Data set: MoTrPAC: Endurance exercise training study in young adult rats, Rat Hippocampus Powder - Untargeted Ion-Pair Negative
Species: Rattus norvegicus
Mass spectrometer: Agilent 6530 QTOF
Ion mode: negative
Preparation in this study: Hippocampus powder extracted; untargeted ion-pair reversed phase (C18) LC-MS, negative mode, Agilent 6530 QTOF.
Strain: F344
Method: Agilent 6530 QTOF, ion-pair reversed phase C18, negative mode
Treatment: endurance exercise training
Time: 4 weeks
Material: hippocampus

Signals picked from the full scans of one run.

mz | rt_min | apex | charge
988.013 | 14.57 | 1.5e3 | -
1134.030 | 14.57 | 1.3e3 | -
1084.031 | 14.57 | 1.3e3 | -
1048.030 | 14.57 | 1.3e3 | -
1079.026 | 14.57 | 1.3e3 | -
1000.030 | 14.57 | 1.1e3 | -
309.174 | 14.59 | 3.2e3 | -
112.985 | 14.59 | 1.8e3 | -
498.297 | 14.59 | 1.7e3 | -
1012.019 | 14.59 | 1.6e3 | -
1136.043 | 14.59 | 1.4e3 | -
1060.035 | 14.59 | 1.4e3 | -
1128.042 | 14.59 | 1.2e3 | -
132.923 | 14.59 | 1.2e3 | -
1170.043 | 14.59 | 1.2e3 | 1
1092.039 | 14.59 | 1.2e3 | -
994.028 | 14.59 | 1.1e3 | -
1175.046 | 14.59 | 1.1e3 | -
1065.026 | 14.59 | 9.4e2 | -
1160.946 | 14.60 | 3.2e3 | -
1075.975 | 14.60 | 2.9e3 | -
468.282 | 14.60 | 1.9e3 | 1
982.022 | 14.60 | 1.7e3 | -
1172.040 | 14.60 | 1.7e3 | -
1184.052 | 14.60 | 1.5e3 | -
996.026 | 14.60 | 1.3e3 | -
1138.041 | 14.60 | 1.3e3 | -
1156.048 | 14.60 | 1.2e3 | -
1062.034 | 14.60 | 1.2e3 | -
1089.024 | 14.60 | 1.2e3 | -
1177.031 | 14.60 | 1.1e3 | -
1025.028 | 14.60 | 1.1e3 | -
472.004 | 14.60 | 1.0e3 | -
633.281 | 14.60 | 9.6e2 | -
1193.047 | 14.60 | 9.5e2 | -
976.029 | 14.60 | 9.3e2 | -
1045.025 | 14.60 | 9.0e2 | -
990.992 | 14.62 | 3.6e3 | -
1070.213 | 14.62 | 2.8e3 | 1
1155.189 | 14.62 | 2.0e3 | -
497.304 | 14.62 | 1.7e3 | -
565.332 | 14.62 | 1.5e3 | -
1050.027 | 14.62 | 1.2e3 | -
542.313 | 14.62 | 1.1e3 | -
732.306 | 14.62 | 1.0e3 | -
1197.044 | 14.62 | 9.3e2 | -
399.323 | 14.62 | 9.1e2 | -
978.017 | 14.62 | 9.1e2 | -
227.202 | 14.64 | 3.2e3 | -
624.347 | 14.64 | 2.8e3 | 1
518.270 | 14.64 | 2.7e3 | -
505.345 | 14.64 | 2.2e3 | -
1130.030 | 14.64 | 1.6e3 | -
1190.062 | 14.64 | 1.6e3 | -
768.452 | 14.64 | 1.5e3 | -
1164.043 | 14.64 | 1.5e3 | -
1040.032 | 14.64 | 1.4e3 | -
1064.459 | 14.64 | 1.4e3 | 1
754.523 | 14.64 | 1.4e3 | -
858.178 | 14.64 | 1.4e3 | -
852.430 | 14.64 | 1.0e3 | -
607.378 | 14.64 | 1.0e3 | -
952.026 | 14.64 | 1.0e3 | -
515.297 | 14.64 | 9.5e2 | -
745.469 | 14.65 | 3.6e3 | 1
824.555 | 14.65 | 2.2e3 | 1
900.056 | 14.65 | 1.7e3 | -
1146.044 | 14.65 | 1.6e3 | -
1120.039 | 14.65 | 1.5e3 | 1
773.201 | 14.65 | 1.3e3 | -
512.310 | 14.65 | 1.1e3 | -
527.325 | 14.65 | 1.1e3 | -
645.131 | 14.65 | 9.3e2 | -
1014.022 | 14.65 | 9.2e2 | -
353.200 | 14.67 | 2.4e3 | -
489.366 | 14.67 | 2.3e3 | 1
475.175 | 14.67 | 2.1e3 | 1
731.306 | 14.67 | 1.9e3 | -
560.151 | 14.67 | 1.9e3 | -
554.453 | 14.67 | 1.7e3 | -
688.224 | 14.67 | 1.4e3 | -
1150.039 | 14.67 | 1.3e3 | -
787.612 | 14.67 | 1.3e3 | -
937.403 | 14.67 | 1.3e3 | -
1116.039 | 14.67 | 1.2e3 | -
551.321 | 14.67 | 1.2e3 | -
1193.032 | 14.67 | 1.2e3 | -
1042.029 | 14.67 | 1.1e3 | -
495.304 | 14.67 | 1.1e3 | -
557.176 | 14.67 | 1.1e3 | -
1078.034 | 14.67 | 1.1e3 | -
1156.188 | 14.67 | 1.1e3 | -
587.329 | 14.67 | 9.6e2 | -
979.484 | 14.67 | 9.4e2 | 1
572.312 | 14.69 | 4.1e3 | -
557.430 | 14.69 | 4.0e3 | 1
983.997 | 14.69 | 3.5e3 | -
646.329 | 14.69 | 3.4e3 | 1
985.237 | 14.69 | 3.1e3 | 1
478.149 | 14.69 | 2.2e3 | -
902.426 | 14.69 | 1.8e3 | -
563.126 | 14.69 | 1.4e3 | -
1152.025 | 14.69 | 1.0e3 | -
642.155 | 14.69 | 1.0e3 | -
966.014 | 14.69 | 1.0e3 | -
734.412 | 14.70 | 3.8e3 | 1
981.020 | 14.70 | 3.4e3 | -
494.333 | 14.70 | 3.3e3 | -
482.127 | 14.70 | 2.2e3 | 1
880.447 | 14.70 | 1.5e3 | 1
374.164 | 14.70 | 1.3e3 | -
811.602 | 14.70 | 1.1e3 | -
1024.020 | 14.70 | 1.1e3 | -
472.339 | 14.70 | 1.1e3 | -
1080.017 | 14.70 | 1.1e3 | -
389.309 | 14.72 | 3.7e3 | -
1123.400 | 14.72 | 2.2e3 | 1
397.227 | 14.72 | 1.6e3 | -
475.337 | 14.72 | 1.4e3 | -
574.312 | 14.72 | 1.2e3 | -
597.306 | 14.72 | 1.1e3 | -
486.874 | 14.72 | 1.1e3 | -
469.029 | 14.72 | 1.0e3 | -
1074.020 | 14.72 | 9.9e2 | -
931.463 | 14.73 | 4.0e3 | 1
730.621 | 14.73 | 3.6e3 | -
1038.423 | 14.73 | 3.0e3 | 1
570.330 | 14.73 | 2.8e3 | -
728.267 | 14.73 | 2.7e3 | -
632.280 | 14.73 | 1.9e3 | -
586.327 | 14.73 | 1.8e3 | -
725.290 | 14.73 | 1.6e3 | -
1146.036 | 14.73 | 1.1e3 | -
1174.033 | 14.73 | 1.1e3 | -
634.322 | 14.73 | 1.0e3 | -
868.569 | 14.73 | 1.0e3 | -
783.295 | 14.75 | 4.1e3 | 1
1129.153 | 14.75 | 3.7e3 | 1
871.247 | 14.75 | 1.7e3 | -
554.300 | 14.75 | 1.7e3 | -
528.474 | 14.75 | 1.7e3 | -
727.642 | 14.75 | 1.6e3 | 1
526.315 | 14.75 | 1.5e3 | -
441.253 | 14.75 | 1.2e3 | -
485.280 | 14.75 | 1.1e3 | -
618.301 | 14.75 | 1.1e3 | -
667.625 | 14.77 | 2.7e3 | 1
868.272 | 14.77 | 1.8e3 | -
529.297 | 14.77 | 1.6e3 | -
390.311 | 14.77 | 1.5e3 | -
1100.111 | 14.77 | 1.4e3 | -
1092.024 | 14.77 | 1.1e3 | -
865.297 | 14.77 | 1.0e3 | -
522.303 | 14.78 | 4.2e3 | 1
845.182 | 14.78 | 3.4e3 | 1
810.599 | 14.78 | 2.8e3 | -
930.161 | 14.78 | 2.7e3 | -
672.253 | 14.78 | 2.1e3 | -
1015.137 | 14.78 | 1.9e3 | -
573.323 | 14.78 | 1.7e3 | -
1137.538 | 14.78 | 1.6e3 | 1
1181.504 | 14.78 | 1.5e3 | -
1185.085 | 14.78 | 1.5e3 | -
945.481 | 14.78 | 1.4e3 | -
728.594 | 14.78 | 1.3e3 | 1
1064.011 | 14.78 | 9.9e2 | -
637.276 | 14.80 | 2.8e3 | -
253.217 | 14.80 | 2.7e3 | -
894.460 | 14.80 | 2.5e3 | -
725.229 | 14.80 | 2.5e3 | -
822.612 | 14.80 | 2.1e3 | -
916.440 | 14.80 | 1.9e3 | 1
810.207 | 14.80 | 1.9e3 | -
967.464 | 14.80 | 1.7e3 | -
558.294 | 14.80 | 1.5e3 | -
542.304 | 14.80 | 1.4e3 | -
491.321 | 14.80 | 1.3e3 | -
1052.443 | 14.80 | 1.3e3 | -
738.282 | 14.80 | 1.2e3 | -
541.314 | 14.80 | 1.2e3 | -
895.186 | 14.80 | 1.1e3 | -
496.314 | 14.82 | 4.2e3 | -
616.253 | 14.82 | 3.9e3 | 1
410.237 | 14.82 | 3.6e3 | -
701.227 | 14.82 | 1.5e3 | -
714.298 | 14.82 | 1.3e3 | -
938.423 | 14.82 | 1.2e3 | -
637.361 | 14.82 | 1.0e3 | -
824.611 | 14.82 | 9.0e2 | -
790.587 | 14.82 | 8.9e2 | -
976.303 | 14.82 | 8.9e2 | -
694.233 | 14.85 | 3.9e3 | -
779.211 | 14.85 | 3.5e3 | -
651.376 | 14.85 | 2.7e3 | -
557.384 | 14.85 | 2.6e3 | 1
496.143 | 14.85 | 2.4e3 | -
592.303 | 14.85 | 2.2e3 | -
758.338 | 14.85 | 1.7e3 | -
489.191 | 14.85 | 1.7e3 | -
607.286 | 14.85 | 1.5e3 | -
